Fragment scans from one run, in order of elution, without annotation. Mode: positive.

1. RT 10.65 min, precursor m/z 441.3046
mz Height
158.965 4.4
226.958 6.2
257.185 4.2
271.315 4.4
308.900 4.4
315.156 12.8
389.702 4.9
435.359 4.7
438.504 100.0
439.508 95.7

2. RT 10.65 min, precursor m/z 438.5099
mz Height
94.080 47.1
135.007 67.8
211.092 48.3
214.251 50.6
301.017 49.4
315.157 82.7
316.165 47.1
371.158 100.0
397.403 51.7
436.356 59.8

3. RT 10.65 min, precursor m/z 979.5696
mz Height
226.952 7.9
441.297 17.1
442.316 8.0
631.322 15.5
771.496 8.9
911.567 100.0
912.570 68.1
913.572 35.1
914.569 8.3
930.452 8.7

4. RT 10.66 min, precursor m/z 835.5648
mz Height
158.965 13.3
226.950 24.5
493.277 12.5
494.559 21.0
634.874 12.0
771.500 100.0
772.501 25.7
833.527 13.1
833.616 11.2
835.555 9.8

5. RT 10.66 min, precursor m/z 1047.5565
mz Height
226.954 11.6
566.887 11.1
631.315 12.9
771.503 12.8
772.501 14.7
794.492 10.5
911.565 100.0
912.565 58.3
914.581 9.7
1045.645 15.4

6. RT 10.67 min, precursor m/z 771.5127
mz Height
226.951 27.8
243.083 16.7
309.245 12.5
491.259 27.7
492.260 16.5
493.277 100.0
494.283 19.4
519.289 57.1
520.294 16.0
521.317 22.9

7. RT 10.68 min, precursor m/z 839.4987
mz Height
226.952 26.2
493.273 11.4
494.290 7.9
566.880 12.0
702.857 8.5
771.500 100.0
772.500 40.9
773.499 19.8
835.574 10.2
837.596 7.4

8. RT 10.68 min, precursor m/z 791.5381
mz Height
201.113 33.5
226.949 34.1
313.283 42.5
317.212 73.8
493.274 37.4
494.555 39.1
497.306 100.0
498.309 44.7
535.292 49.7
659.417 40.2

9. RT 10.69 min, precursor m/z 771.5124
mz Height
158.963 27.6
226.951 38.6
430.911 65.1
491.261 85.5
493.275 91.7
494.279 32.6
498.900 34.9
519.290 50.6
521.308 100.0
566.882 33.8

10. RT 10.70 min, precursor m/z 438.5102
mz Height
171.065 36.5
194.148 42.6
214.255 100.0
242.284 81.7
270.314 73.9
323.868 41.7
355.708 40.9
368.883 36.5
371.167 56.5
371.207 47.8

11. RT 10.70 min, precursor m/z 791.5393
mz Height
179.145 45.3
226.951 59.4
249.197 45.3
317.210 79.7
497.309 89.2
498.310 43.2
535.291 100.0
543.289 50.0
789.509 41.2
789.614 42.6

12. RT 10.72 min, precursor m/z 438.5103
mz Height
160.919 28.3
214.252 50.9
239.900 27.7
242.286 73.4
312.141 30.1
315.152 100.0
360.202 28.9
371.166 59.0
388.925 33.5
436.495 28.9

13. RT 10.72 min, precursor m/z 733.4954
mz Height
226.950 10.5
362.921 10.6
430.911 22.0
455.255 17.6
469.278 9.9
470.283 9.2
494.560 17.3
495.567 12.4
505.278 12.6
733.485 100.0

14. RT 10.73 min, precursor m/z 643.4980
mz Height
226.948 11.9
228.025 7.5
292.254 5.6
614.774 5.8
640.443 100.0
640.525 8.0
640.943 82.5
641.445 59.8
641.561 9.9
641.944 15.4

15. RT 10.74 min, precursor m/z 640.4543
mz Height
227.002 72.3
361.354 63.8
362.994 100.0
445.731 75.9
550.266 63.8
590.477 79.5
637.534 61.5
637.621 81.9
638.103 90.3
638.652 69.9

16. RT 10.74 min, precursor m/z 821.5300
mz Height
91.072 35.8
142.964 31.3
413.304 29.6
495.672 32.4
517.381 64.3
519.398 92.7
543.409 40.8
789.673 70.4
818.718 33.0
819.754 100.0

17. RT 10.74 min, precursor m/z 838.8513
mz Height
226.997 100.0
567.004 20.1
568.004 19.0
635.012 22.2
703.007 19.2
771.656 95.4
772.655 23.5
773.660 17.8
835.716 17.1
836.729 33.0

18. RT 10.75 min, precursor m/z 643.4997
mz Height
228.081 5.0
230.979 4.8
494.095 5.0
544.521 4.8
578.625 7.9
639.919 5.3
640.259 5.2
640.576 100.0
641.078 75.6
641.580 37.5

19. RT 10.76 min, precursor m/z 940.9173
mz Height
158.998 7.1
362.999 9.7
494.677 11.3
522.702 100.0
523.708 22.3
567.034 7.6
635.009 8.5
770.995 7.2
938.767 10.0
938.869 7.9

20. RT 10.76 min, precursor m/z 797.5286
mz Height
203.140 6.1
227.048 10.6
335.392 13.3
336.400 6.8
498.527 7.5
519.507 100.0
520.509 43.6
733.793 19.8
793.858 9.8
795.831 23.1

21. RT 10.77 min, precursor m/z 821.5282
mz Height
227.046 8.7
494.766 11.2
495.787 8.7
517.495 7.2
520.510 7.5
753.826 6.8
818.889 9.8
818.988 7.8
819.543 17.0
819.899 100.0

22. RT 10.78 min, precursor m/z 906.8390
mz Height
227.047 20.4
494.770 100.0
495.774 9.8
567.128 10.0
635.145 9.5
771.819 26.1
772.827 13.8
797.856 11.7
903.930 9.5
903.999 13.8

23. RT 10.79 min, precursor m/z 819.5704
mz Height
103.118 59.8
173.214 51.7
380.343 57.5
535.555 57.5
665.685 60.9
681.599 52.9
815.411 57.5
815.821 64.4
816.864 98.9
817.881 100.0

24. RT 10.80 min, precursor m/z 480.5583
mz Height
154.111 9.4
161.163 9.6
381.457 10.9
441.482 100.0
442.484 15.3
443.483 12.3
460.448 9.6
472.379 12.1
478.433 9.2
478.724 8.2

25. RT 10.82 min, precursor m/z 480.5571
mz Height
171.078 9.4
279.298 9.2
315.278 8.4
441.481 100.0
442.478 21.0
443.495 8.6
458.354 7.6
477.715 8.0
478.550 9.0
478.731 9.0

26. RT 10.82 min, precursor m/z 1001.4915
mz Height
494.770 40.3
495.774 32.6
496.774 10.7
519.508 20.4
797.845 100.0
798.855 38.6
799.856 10.7
819.839 17.3
865.848 11.3
955.866 21.3

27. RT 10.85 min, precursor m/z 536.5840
mz Height
171.136 67.1
218.955 68.5
286.926 61.6
318.932 67.1
441.481 93.1
471.286 63.0
494.728 64.4
504.515 67.1
507.542 72.6
533.545 100.0

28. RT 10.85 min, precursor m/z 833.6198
mz Height
159.032 43.5
227.047 100.0
494.766 40.1
525.554 56.5
708.768 34.5
709.753 48.0
767.836 42.9
789.843 53.1
817.912 35.6
831.939 50.3

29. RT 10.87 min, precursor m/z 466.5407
mz Height
109.127 79.0
130.014 73.7
149.055 79.0
212.240 71.9
249.171 82.4
313.241 100.0
332.984 70.2
368.456 70.2
416.755 77.2
464.135 71.9

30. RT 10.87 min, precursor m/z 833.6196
mz Height
228.000 80.2
494.675 82.6
495.667 75.6
499.008 68.6
523.439 100.0
567.008 79.1
721.619 76.8
771.643 75.6
790.671 88.4
830.720 81.4

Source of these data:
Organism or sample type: Cyanobacteria
Mass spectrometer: maXis
Preparation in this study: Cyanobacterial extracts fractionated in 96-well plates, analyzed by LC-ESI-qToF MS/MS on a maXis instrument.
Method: LC-ESI-qToF MS/MS, maXis
Study: Cyanobacteria
